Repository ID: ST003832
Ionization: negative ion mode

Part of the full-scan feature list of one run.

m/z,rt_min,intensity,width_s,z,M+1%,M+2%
215.033,10.78,1.3e5,14,-,-,-
294.984,10.78,1.2e5,17,-,-,-
138.020,10.78,1.1e5,60,-,-,-
159.030,10.78,9.8e4,17,-,-,-
293.052,10.78,9.2e4,13,-,-,-
405.049,10.78,8.8e4,26,-,-,-
112.004,10.78,8.0e4,15,-,-,-
409.100,10.78,7.8e4,12,-,-,-
396.084,10.78,7.8e4,9,-,-,-
317.016,10.78,7.2e4,6,-,-,-
293.069,10.78,6.0e4,6,-,-,-
288.997,10.78,5.6e4,9,-,-,-
225.062,10.78,5.4e4,12,-,-,-
137.025,10.78,5.3e4,18,-,-,-
366.110,10.78,4.8e4,8,-,-,-
280.988,10.78,4.8e4,6,-,-,-
105.048,10.78,4.7e4,11,-,-,-
307.008,10.78,4.6e4,9,-,-,-
112.041,10.78,4.3e4,8,-,-,-
412.074,10.80,4.5e4,9,-,-,-
127.004,10.81,5.2e5,8,-,-,-
206.031,10.81,5.1e5,12,-,-,-
71.014,10.81,4.6e5,30,-,-,-
321.028,10.81,4.3e5,13,1,9,-
382.064,10.81,4.0e5,11,1,16,8
353.037,10.81,2.8e5,12,1,13,-
376.022,10.81,2.3e5,11,-,-,-
394.032,10.81,2.3e5,12,-,-,-
194.947,10.81,2.2e5,15,-,-,-
174.005,10.81,2.1e5,11,-,-,-
334.060,10.81,1.9e5,13,-,-,-
133.009,10.81,1.9e5,14,-,-,-
201.005,10.81,1.7e5,15,-,-,-
330.047,10.81,1.4e5,19,-,-,-
198.986,10.81,1.3e5,12,-,-,-
296.964,10.81,1.2e5,9,-,-,-
102.020,10.81,1.1e5,17,-,-,-
222.062,10.81,1.0e5,11,-,-,-
236.988,10.81,9.2e4,12,-,-,-
142.015,10.81,8.8e4,14,-,-,-
374.018,10.81,7.5e4,9,-,-,-
364.022,10.81,6.5e4,6,-,-,-
205.053,10.81,6.2e4,15,-,-,-
285.019,10.81,6.2e4,12,-,-,-
276.041,10.81,6.1e4,9,-,-,-
123.009,10.81,5.9e4,21,-,-,-
159.067,10.81,5.9e4,17,-,-,-
157.087,10.81,5.8e4,40,-,-,-
387.043,10.81,5.6e4,12,-,-,-
87.045,10.81,5.4e4,32,-,-,-
373.023,10.81,4.8e4,12,-,-,-
502.952,10.81,4.3e4,12,-,-,-
279.073,10.81,4.1e4,5,-,-,-
332.032,10.83,1.0e5,10,-,-,-
362.006,10.83,2.9e5,9,-,-,-
392.029,10.83,1.4e5,9,-,-,-
174.965,10.83,1.1e5,12,-,-,-
178.994,10.83,9.7e4,9,-,-,-
314.906,10.83,9.6e4,12,-,-,-
394.044,10.83,7.5e4,13,-,-,-
204.016,10.83,7.1e4,12,-,-,-
158.010,10.83,6.3e4,17,-,-,-
154.015,10.83,6.3e4,41,-,-,-
350.054,10.83,5.6e4,12,-,-,-
331.031,10.83,4.9e4,17,-,-,-
129.092,10.83,4.3e4,26,-,-,-
333.028,10.85,3.9e5,10,1,12,-
274.026,10.85,1.1e5,9,-,-,-
316.037,10.86,4.8e5,11,-,-,-
318.016,10.86,4.4e5,9,-,-,-
78.959,10.86,3.0e5,11,-,-,-
318.037,10.86,2.5e5,10,1,19,49
378.022,10.86,1.5e5,10,-,-,-
277.038,10.86,1.5e5,12,-,-,-
347.003,10.86,1.4e5,10,1,17,-
179.066,10.86,1.3e5,9,-,-,-
365.018,10.86,1.3e5,12,-,-,-
365.038,10.86,1.3e5,21,1,15,-
345.024,10.86,1.2e5,9,-,-,-
480.983,10.86,1.1e5,13,-,-,-
305.033,10.86,8.9e4,8,-,-,-
369.032,10.86,8.3e4,11,-,-,-
476.049,10.86,8.3e4,12,-,-,-
247.027,10.86,7.0e4,6,-,-,-
224.979,10.86,6.8e4,10,-,-,-
137.028,10.86,5.9e4,6,-,-,-
355.016,10.86,5.6e4,11,-,-,-
254.914,10.86,5.3e4,12,-,-,-
233.155,10.86,5.1e4,18,-,-,-
171.067,10.86,4.8e4,9,-,-,-
463.073,10.86,4.5e4,15,-,-,-
376.998,10.86,4.5e4,8,-,-,-
186.013,10.86,4.3e4,29,-,-,-
412.883,10.86,4.2e4,11,-,-,-
168.991,10.88,6.1e5,12,-,-,-
275.022,10.88,4.8e5,6,1,10,-
445.054,10.88,3.3e5,11,1,14,-
133.019,10.88,2.6e5,9,-,-,-
133.010,10.88,2.0e5,11,-,-,-
133.055,10.88,1.7e5,14,-,-,-
348.039,10.88,9.0e4,9,-,-,-
153.020,10.88,5.2e4,30,-,-,-
394.941,10.88,5.1e4,10,-,-,-
463.054,10.88,4.6e4,6,-,-,-
365.007,10.88,4.6e4,9,-,-,-
553.085,10.90,5.1e4,21,-,-,-
229.036,10.91,1.3e5,9,-,-,-
310.051,10.91,9.6e4,11,-,-,-
273.002,10.91,7.9e4,17,-,-,-
373.041,10.91,6.2e4,3,-,-,-
107.024,10.91,5.3e4,15,-,-,-
201.022,10.91,4.3e4,6,-,-,-
318.048,10.93,2.2e5,14,-,-,-
465.090,10.93,1.8e5,12,1,22,8
86.025,10.93,1.4e5,20,-,-,-
723.915,10.93,9.2e4,11,-,-,-
303.036,10.93,7.8e4,11,-,-,-
507.080,10.93,6.3e4,12,-,-,-
112.999,10.93,6.1e4,8,-,-,-
359.007,10.93,5.8e4,14,-,-,-
156.031,10.93,4.9e4,6,-,-,-
157.087,10.93,4.3e4,8,-,-,-
467.046,10.93,4.1e4,12,-,-,-
321.047,10.96,4.4e5,9,1,11,-
424.042,10.96,2.7e5,5,-,-,-
392.037,10.96,2.1e5,6,1,24,-
406.032,10.96,1.9e5,8,-,-,-
424.054,10.96,1.1e5,9,-,-,-
404.029,10.96,9.6e4,6,-,-,-
132.973,10.96,9.1e4,8,-,-,-
421.043,10.96,8.9e4,40,-,-,-
708.026,10.96,7.1e4,6,-,-,-
247.046,10.96,4.7e4,9,-,-,-
179.020,10.96,4.3e4,24,-,-,-
348.027,10.98,3.9e5,6,-,-,-
537.054,10.98,1.2e5,8,1,22,-
389.018,10.98,7.1e4,8,-,-,-
610.074,10.98,5.2e4,7,-,-,-
328.938,10.98,4.1e4,8,-,-,-
625.938,10.98,1.4e5,9,-,-,-
326.974,10.98,1.1e5,9,-,-,-
217.036,10.98,7.8e4,24,-,-,-
146.994,10.98,6.7e4,8,-,-,-
185.082,10.98,5.5e4,14,-,-,-
549.939,10.98,5.1e4,8,-,-,-
390.955,10.98,4.9e4,8,-,-,-
627.936,10.98,4.2e4,6,-,-,-
426.983,11.00,1.1e5,5,-,-,-
385.027,11.00,4.6e4,5,-,-,-
382.993,11.00,4.4e4,5,-,-,-
81.046,11.01,9.6e4,67,-,-,-
539.070,11.01,9.4e4,12,-,-,-
233.031,11.01,6.1e4,4,-,-,-
127.040,11.01,5.1e4,8,-,-,-
90.028,11.01,5.1e4,6,-,-,-
497.056,11.03,2.0e5,13,1,15,-
264.474,11.03,4.2e5,17,-,-,-
78.959,11.03,3.7e5,19,-,-,-
587.981,11.03,2.0e5,13,1,34,23
158.925,11.03,1.6e5,15,-,-,-
438.058,11.03,6.1e4,9,-,-,-
531.959,11.03,5.2e4,4,-,-,-
626.939,11.03,4.7e4,10,-,-,-
392.904,11.05,1.7e5,12,-,-,-
563.937,11.05,6.1e4,9,-,-,-
422.784,11.06,1.9e5,8,-,-,-
284.979,11.06,1.0e5,10,-,-,-
458.988,11.06,7.5e4,3,-,-,-
423.269,11.06,5.3e4,9,-,-,-
280.984,11.06,4.7e4,7,-,-,-
517.973,11.06,4.4e4,10,-,-,-
233.012,11.06,4.3e4,4,-,-,-
112.988,11.08,3.8e5,12,-,-,-
424.056,11.08,2.1e5,25,-,-,-
545.969,11.08,1.9e5,16,1,56,-
307.029,11.08,1.0e5,4,-,-,-
78.958,11.08,9.9e4,10,-,-,-
528.459,11.08,8.6e4,4,-,-,-
424.259,11.08,8.2e4,6,-,-,-
293.486,11.08,6.7e4,4,-,-,-
421.790,11.08,6.4e4,6,-,-,-
558.914,11.08,5.8e4,13,-,-,-
260.861,11.08,5.3e4,7,-,-,-
516.974,11.10,2.0e5,12,2,64,-
368.487,11.10,5.3e4,10,-,-,-
439.055,11.11,2.3e5,22,-,-,-
228.984,11.11,1.9e5,12,-,-,-
206.934,11.11,1.3e5,9,-,-,-
161.026,11.11,1.2e5,6,-,-,-
567.054,11.11,1.2e5,15,-,-,-
530.960,11.11,9.9e4,13,-,-,-
307.037,11.11,9.4e4,6,-,-,-
570.966,11.11,9.0e4,12,-,-,-
506.294,11.11,7.5e4,4,-,-,-
264.977,11.11,6.3e4,7,-,-,-
424.015,11.13,2.1e5,7,-,-,-
421.804,11.13,6.2e4,6,-,-,-
535.038,11.13,5.6e4,15,-,-,-
71.014,11.13,4.3e5,7,-,-,-
134.047,11.13,4.2e5,18,-,-,-
439.985,11.13,4.0e5,12,-,-,-
536.959,11.13,2.7e5,6,-,-,-
306.052,11.13,2.2e5,9,-,-,-
437.007,11.13,2.0e5,35,-,-,-
452.983,11.13,1.4e5,6,-,-,-
603.967,11.13,1.3e5,6,-,-,-
516.958,11.13,1.2e5,4,-,-,-
278.953,11.13,1.1e5,4,-,-,-
304.983,11.13,1.1e5,4,-,-,-
244.962,11.13,1.0e5,7,-,-,-
331.495,11.13,9.9e4,6,-,-,-
81.779,11.13,9.8e4,10,-,-,-
615.018,11.13,8.5e4,4,-,-,-
422.800,11.15,3.0e5,9,1,12,-
424.003,11.15,9.2e4,22,-,-,-
421.990,11.15,5.6e4,15,-,-,-
367.487,11.16,5.5e5,12,-,-,-
87.009,11.16,4.2e5,7,-,-,-
86.001,11.16,1.5e5,12,-,-,-
261.026,11.16,1.0e5,7,-,-,-
308.052,11.16,9.0e4,7,-,-,-
348.058,11.16,7.3e4,6,-,-,-
72.993,11.18,3.5e5,18,-,-,-
89.006,11.18,2.1e5,13,-,-,-
757.970,11.18,1.4e5,9,-,-,-
422.256,11.18,1.2e5,21,-,-,-
438.009,11.18,7.6e4,7,-,-,-
423.253,11.20,4.8e5,13,-,-,-
278.057,11.20,1.9e5,20,-,-,-
282.021,11.20,1.7e5,9,-,-,-
105.758,11.20,3.5e5,24,-,-,-
88.986,11.20,2.6e5,16,-,-,-
74.001,11.20,2.4e5,15,-,-,-
713.507,11.20,1.8e5,18,-,-,-
101.005,11.20,1.4e5,12,-,-,-
421.796,11.20,1.3e5,15,-,-,-
289.116,11.20,7.6e4,12,-,-,-
378.038,11.23,4.4e5,22,-,-,-
206.935,11.23,4.0e5,7,-,-,-
367.988,11.23,1.8e5,13,-,-,-
290.008,11.23,1.4e5,18,-,-,-
440.988,11.23,1.1e5,6,-,-,-
256.237,11.23,6.8e4,3,-,-,-
402.996,11.25,4.6e5,16,1,22,-
424.050,11.25,7.2e4,18,-,-,-
176.021,11.25,4.2e5,10,-,-,-
319.044,11.25,2.8e5,20,-,-,-
423.263,11.25,2.0e5,8,-,-,-
248.974,11.25,1.8e5,18,-,-,-
188.982,11.25,1.3e5,7,-,-,-
185.112,11.25,9.9e4,6,-,-,-
423.079,11.25,7.9e4,19,-,-,-
536.069,11.25,7.5e4,7,-,-,-
244.971,11.25,6.1e4,4,-,-,-
570.075,11.27,6.9e4,12,-,-,-
71.014,11.28,4.2e5,6,-,-,-
135.047,11.28,4.1e5,13,-,-,-
112.988,11.28,4.0e5,6,-,-,-
135.038,11.28,3.6e5,7,-,-,-
154.999,11.28,3.4e5,126,-,-,-
135.012,11.28,3.0e5,7,-,-,-
104.035,11.28,2.1e5,15,-,-,-
422.802,11.28,1.9e5,4,-,-,-
527.066,11.28,1.7e5,17,-,-,-
423.113,11.28,1.3e5,7,-,-,-
130.023,11.28,1.3e5,10,-,-,-
362.052,11.28,1.2e5,12,-,-,-
277.057,11.28,7.1e4,4,-,-,-
501.000,11.28,6.0e4,15,-,-,-
165.020,11.30,2.4e5,430,-,-,-
142.999,11.30,1.7e5,7,-,-,-
100.041,11.30,1.0e5,12,-,-,-
439.023,11.30,1.0e5,48,-,-,-
209.030,11.30,1.0e5,7,-,-,-
308.979,11.30,1.0e5,9,-,-,-
392.029,11.30,9.5e4,10,-,-,-
93.035,11.30,8.6e4,6,-,-,-
101.003,11.30,8.2e4,22,-,-,-
272.000,11.30,6.2e4,6,-,-,-
230.000,11.30,6.0e4,4,-,-,-
381.069,11.33,7.8e4,6,-,-,-
557.081,11.33,6.7e4,21,-,-,-
479.110,11.33,6.5e4,12,-,-,-
625.951,11.33,6.0e4,12,-,-,-
422.977,11.35,8.8e4,9,-,-,-
114.020,11.35,3.0e5,19,-,-,-
135.041,11.35,2.0e5,6,-,-,-
449.034,11.35,1.2e5,11,-,-,-
379.068,11.35,7.9e4,15,-,-,-
362.042,11.38,2.8e5,17,-,-,-
742.072,11.38,1.7e5,13,-,-,-
422.052,11.38,1.4e5,31,-,-,-
176.033,11.38,1.3e5,13,-,-,-
98.967,11.38,1.3e5,19,-,-,-
132.070,11.38,1.2e5,12,-,-,-
131.990,11.38,8.3e4,9,-,-,-
460.004,11.38,8.2e4,10,-,-,-
391.045,11.38,6.7e4,7,-,-,-
254.989,11.38,5.9e4,6,-,-,-
424.255,11.38,5.3e4,6,-,-,-
390.050,11.38,4.8e4,3,-,-,-
335.027,11.38,4.5e4,4,-,-,-
389.017,11.38,4.5e4,15,-,-,-
158.010,11.40,4.9e5,13,-,-,-
88.041,11.40,4.2e5,13,-,-,-
71.014,11.40,3.7e5,7,-,-,-
130.051,11.40,1.3e5,4,-,-,-
351.081,11.40,6.9e4,7,-,-,-
406.045,11.40,6.4e4,28,-,-,-
405.029,11.40,6.0e4,6,-,-,-
101.036,11.40,6.0e4,9,-,-,-
359.074,11.40,6.0e4,10,-,-,-
467.046,11.40,5.8e4,16,-,-,-
317.032,11.40,5.6e4,3,-,-,-
233.011,11.40,5.3e4,4,-,-,-
244.962,11.40,4.9e4,4,-,-,-
655.087,11.40,4.8e4,6,-,-,-
426.084,11.40,4.6e4,12,-,-,-
289.012,11.42,4.4e4,4,-,-,-
241.012,11.43,3.4e5,12,-,-,-
157.026,11.43,2.1e5,13,-,-,-
429.088,11.43,1.9e5,13,-,-,-
116.035,11.43,1.2e5,28,-,-,-
154.013,11.43,1.1e5,7,-,-,-
199.171,11.43,1.0e5,130,-,-,-
259.023,11.43,1.0e5,12,-,-,-
383.059,11.43,8.5e4,4,-,-,-
171.140,11.43,8.5e4,375,-,-,-
133.028,11.43,8.2e4,6,-,-,-
227.202,11.43,7.2e4,6,-,-,-
333.056,11.43,6.7e4,10,-,-,-
373.062,11.43,6.4e4,6,-,-,-
244.971,11.43,6.2e4,34,-,-,-
280.057,11.43,5.7e4,19,-,-,-
445.063,11.43,4.7e4,12,-,-,-
425.081,11.45,1.9e5,12,-,-,-
310.989,11.45,1.1e5,39,-,-,-
432.092,11.45,8.6e4,12,-,-,-
405.041,11.45,2.9e5,12,-,-,-
352.042,11.45,1.7e5,35,-,-,-
135.041,11.45,1.3e5,6,-,-,-
326.974,11.45,9.5e4,18,-,-,-
78.959,11.45,8.9e4,10,-,-,-
474.976,11.45,8.7e4,10,-,-,-
233.155,11.45,7.3e4,9,-,-,-
83.025,11.45,7.0e4,6,-,-,-
556.981,11.45,5.1e4,27,-,-,-
441.070,11.45,5.0e4,18,-,-,-
331.031,11.45,4.9e4,4,-,-,-
539.070,11.45,4.7e4,7,-,-,-
277.145,11.45,4.4e4,12,-,-,-
365.045,11.45,4.1e4,7,-,-,-
112.988,11.48,3.6e5,9,-,-,-
113.036,11.48,1.7e5,22,-,-,-
143.108,11.48,1.3e5,279,-,-,-
468.066,11.48,1.1e5,12,-,-,-
81.046,11.48,1.1e5,109,-,-,-
465.090,11.48,8.5e4,35,-,-,-
157.051,11.48,5.6e4,9,-,-,-
424.256,11.48,5.1e4,6,-,-,-
350.042,11.50,3.3e5,50,-,-,-
341.074,11.50,2.9e5,12,1,19,-
285.073,11.50,2.1e5,12,-,-,-
422.800,11.50,2.0e5,7,-,-,-
73.030,11.50,1.2e5,22,-,-,-
138.038,11.50,7.7e4,7,-,-,-
118.023,11.50,5.4e4,10,-,-,-
353.044,11.50,5.4e4,13,-,-,-
364.082,11.50,5.1e4,4,-,-,-
336.059,11.50,4.9e4,3,-,-,-
438.023,11.52,2.6e5,46,-,-,-
459.002,11.52,3.8e5,32,-,-,-
135.037,11.52,3.1e5,23,-,-,-
206.937,11.52,1.1e5,12,-,-,-
185.112,11.52,9.4e4,422,-,-,-
511.106,11.52,9.3e4,12,-,-,-
275.089,11.52,7.7e4,6,-,-,-
480.984,11.52,4.9e4,7,-,-,-
184.986,11.55,2.0e5,18,-,-,-
166.055,11.55,1.4e5,25,-,-,-
533.088,11.55,1.2e5,12,1,36,-
100.041,11.55,1.0e5,169,-,-,-
96.978,11.55,1.0e5,273,-,-,-
422.780,11.55,7.5e4,9,-,-,-
304.983,11.55,7.2e4,24,-,-,-
96.009,11.55,6.3e4,163,-,-,-
309.023,11.55,4.1e4,4,-,-,-
422.788,11.57,9.2e4,7,-,-,-
452.994,11.57,1.9e5,22,1,18,-
137.024,11.57,6.0e4,10,-,-,-
235.046,11.57,5.8e4,9,-,-,-
349.055,11.57,5.3e4,12,-,-,-
334.011,11.59,3.6e5,14,-,-,-
402.012,11.59,1.8e5,16,-,-,-
534.996,11.59,7.6e4,26,-,-,-
368.978,11.60,8.0e4,5,-,-,-
309.993,11.60,5.7e4,7,-,-,-
138.038,11.60,5.7e4,6,-,-,-
295.031,11.60,5.4e4,4,-,-,-
385.009,11.60,5.3e4,31,-,-,-
